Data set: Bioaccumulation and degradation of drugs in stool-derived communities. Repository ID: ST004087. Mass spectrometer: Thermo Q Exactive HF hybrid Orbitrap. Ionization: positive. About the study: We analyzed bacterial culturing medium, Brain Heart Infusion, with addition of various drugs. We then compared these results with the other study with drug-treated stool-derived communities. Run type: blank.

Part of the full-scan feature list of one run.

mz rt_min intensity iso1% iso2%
142.9618 1.89 1.7e5 - -
182.9953 1.89 1.3e5 - -
196.1802 1.89 1.3e5 - -
137.0711 1.89 6.1e4 - -
168.9197 1.89 5.6e4 - -
171.1129 1.89 5.5e4 - -
168.1384 1.89 5.1e4 - -
183.0294 1.89 8.6e4 - -
213.2146 1.89 6.5e4 - -
142.0040 1.89 6.1e4 - -
174.1278 1.89 5.9e4 - -
132.0657 1.89 5.8e4 - -
117.0912 1.89 5.5e4 - -
140.0820 1.89 4.9e4 - -
132.1082 1.90 7.0e4 - -
214.0671 1.90 6.3e4 - -
214.0802 1.91 2.3e5 - -
198.1768 1.91 1.6e5 - -
182.9758 1.91 1.4e5 - -
235.1541 1.91 8.0e4 - -
102.0665 1.91 7.1e4 - -
198.1602 1.91 6.0e4 - -
230.0847 1.91 5.8e4 - -
86.1297 1.92 2.1e5 - -
77.0394 1.92 1.4e5 - -
182.9947 1.92 1.4e5 - -
214.0301 1.92 1.3e5 - -
160.0230 1.92 7.0e4 - -
132.0741 1.92 6.5e4 - -
95.9738 1.92 5.9e4 - -
154.1227 1.92 5.8e4 - -
112.0872 1.92 5.5e4 - -
252.2070 1.92 5.0e4 - -
201.9760 1.92 4.9e4 - -
68.1300 1.92 8.8e5 - -
66.1159 1.92 8.5e5 - -
60.0580 1.92 7.2e5 - -
84.1264 1.92 4.5e5 - -
232.9968 1.92 3.6e5 - -
143.1854 1.92 3.3e5 - -
97.0764 1.92 3.0e5 - -
171.0280 1.92 2.2e5 - -
142.9620 1.92 1.7e5 - -
214.0337 1.92 1.3e5 - -
90.0666 1.92 1.3e5 - -
214.1499 1.92 1.0e5 - -
332.9217 1.92 7.4e4 - -
95.0859 1.92 6.3e4 - -
363.1722 1.92 6.1e4 - -
198.1339 1.92 4.5e4 - -
147.1129 1.93 3.9e5 - -
76.0762 1.93 3.1e5 - -
254.2229 1.93 3.1e5 - -
85.1476 1.93 2.1e5 - -
125.0844 1.93 1.6e5 - -
222.9681 1.93 1.2e5 - -
184.1081 1.93 9.5e4 - -
85.1374 1.93 9.4e4 - -
139.9987 1.93 9.2e4 - -
99.0920 1.93 7.9e4 - -
208.1275 1.93 6.4e4 - -
400.8454 1.93 5.2e4 - -
300.2019 1.93 4.5e4 - -
464.7575 1.93 4.4e4 - -
167.1544 1.94 8.1e4 - -
380.8867 1.94 6.1e4 - -
217.0383 1.94 5.7e4 - -
179.0354 1.94 1.2e5 - -
183.0321 1.94 6.9e4 - -
199.1443 1.94 4.7e4 - -
60.0580 1.95 7.8e5 - -
77.0395 1.95 1.5e5 - -
129.1024 1.95 1.3e5 - -
69.1378 1.95 6.6e4 - -
385.2457 1.95 4.3e4 - -
721.5067 1.96 1.1e5 - -
197.1674 1.96 5.6e4 - -
158.0965 1.96 5.4e4 - -
200.0119 1.96 1.0e5 - -
442.4006 1.97 1.3e5 - -
117.1134 1.97 6.1e4 - -
255.2261 1.97 5.3e4 - -
177.9798 1.97 5.0e4 - -
181.1336 1.97 4.1e4 - -
213.2097 1.97 3.0e4 - -
214.0992 1.98 1.7e5 - -
272.1428 1.98 9.7e4 - -
214.1055 1.98 9.1e4 - -
128.0820 1.98 6.5e4 - -
213.2148 1.98 5.8e4 - -
153.0659 1.98 5.5e4 - -
87.0558 1.98 4.4e4 - -
168.1231 1.98 4.4e4 - -
90.0917 1.98 4.7e5 - -
132.1084 1.98 7.0e4 - -
99.0141 1.98 5.8e4 - -
214.1018 1.99 2.0e5 - -
216.0950 1.99 1.9e5 - -
77.0395 1.99 1.6e5 - -
376.2120 1.99 1.5e5 - -
340.1553 1.99 1.2e5 - -
152.0474 1.99 6.5e4 - -
156.1133 1.99 6.3e4 - -
433.8193 1.99 5.4e4 - -
179.1277 1.99 4.9e4 - -
145.9545 1.99 4.8e4 - -
208.1083 1.99 4.4e4 - -
161.1173 1.99 3.9e4 - -
85.0765 1.99 3.8e4 - -
130.0977 2.00 1.1e5 - -
135.1290 2.00 8.4e4 - -
183.0311 2.00 7.0e4 - -
196.2217 2.00 6.8e4 - -
100.0397 2.00 5.8e4 - -
309.2272 2.00 5.6e4 - -
126.0774 2.00 5.4e4 - -
251.1507 2.00 5.4e4 - -
159.1574 2.00 5.3e4 - -
73.0653 2.00 5.2e4 - -
184.1333 2.00 4.7e4 - -
318.7923 2.00 4.6e4 - -
191.1283 2.00 4.3e4 - -
73.0765 2.00 1.5e5 - -
196.1799 2.00 1.3e5 - -
159.1493 2.00 8.4e4 - -
316.8914 2.00 7.4e4 - -
117.0661 2.00 7.0e4 - -
188.9786 2.00 6.4e4 - -
159.1210 2.00 6.3e4 - -
139.0867 2.00 6.3e4 - -
102.0665 2.00 6.1e4 - -
134.0450 2.00 5.3e4 - -
178.9752 2.00 4.2e4 - -
195.1133 2.00 4.0e4 - -
88.0761 2.01 7.2e5 - -
139.0503 2.01 1.3e5 - -
155.1067 2.01 6.2e4 - -
170.1288 2.01 6.2e4 - -
123.0807 2.01 6.0e4 - -
137.1074 2.01 4.5e4 - -
212.1183 2.01 4.2e4 - -
432.2381 2.01 4.1e4 - -
276.8965 2.01 4.1e4 - -
134.1177 2.02 1.6e5 - -
251.1279 2.02 6.5e4 - -
201.9760 2.02 4.3e4 - -
214.1476 2.02 1.2e5 - -
151.0867 2.02 6.2e4 - -
144.1132 2.02 6.1e4 - -
245.1862 2.02 4.9e4 - -
172.0969 2.02 4.1e4 - -
136.1123 2.02 3.2e4 - -
198.1768 2.03 1.4e5 - -
295.8708 2.03 7.8e4 - -
117.1389 2.03 7.0e4 - -
253.1801 2.03 3.5e4 - -
140.0707 2.04 5.8e4 - -
156.1020 2.04 5.1e4 - -
235.1542 2.04 4.6e4 - -
182.9953 2.05 9.8e4 - -
112.0508 2.05 8.2e4 - -
623.6198 2.05 5.8e4 - -
171.0765 2.05 4.2e4 - -
182.9413 2.05 6.2e4 - -
465.7915 2.05 6.0e4 - -
171.9930 2.05 5.3e4 - -
160.9728 2.05 5.3e4 - -
89.0794 2.05 4.8e4 - -
163.1247 2.05 4.2e4 - -
152.1282 2.05 3.9e4 - -
328.0117 2.05 3.9e4 - -
101.0713 2.06 8.2e5 - -
132.0950 2.06 8.0e4 - -
332.8930 2.06 5.8e4 - -
327.8812 2.06 5.3e4 - -
282.9106 2.06 4.8e4 - -
190.1228 2.06 4.6e4 - -
158.9853 2.06 4.4e4 - -
127.0754 2.06 4.0e4 - -
240.2071 2.06 3.3e4 - -
168.0656 2.07 1.8e5 - -
77.0395 2.07 1.6e5 - -
193.9593 2.07 5.6e4 - -
103.0618 2.07 7.1e4 - -
170.1289 2.07 5.9e4 - -
108.0739 2.07 5.5e4 - -
154.1227 2.07 4.7e4 - -
102.0665 2.07 4.3e4 - -
179.0353 2.08 8.0e4 - -
255.2261 2.08 6.0e4 - -
96.9722 2.08 5.5e4 - -
167.1544 2.08 3.2e4 - -
322.8833 2.09 5.1e4 - -
108.0811 2.09 4.5e4 - -
178.0355 2.09 3.9e4 - -
228.0073 2.09 3.6e4 - -
214.0802 2.09 1.6e5 - -
195.9936 2.09 8.3e4 - -
193.9303 2.09 6.3e4 - -
141.0660 2.09 5.3e4 - -
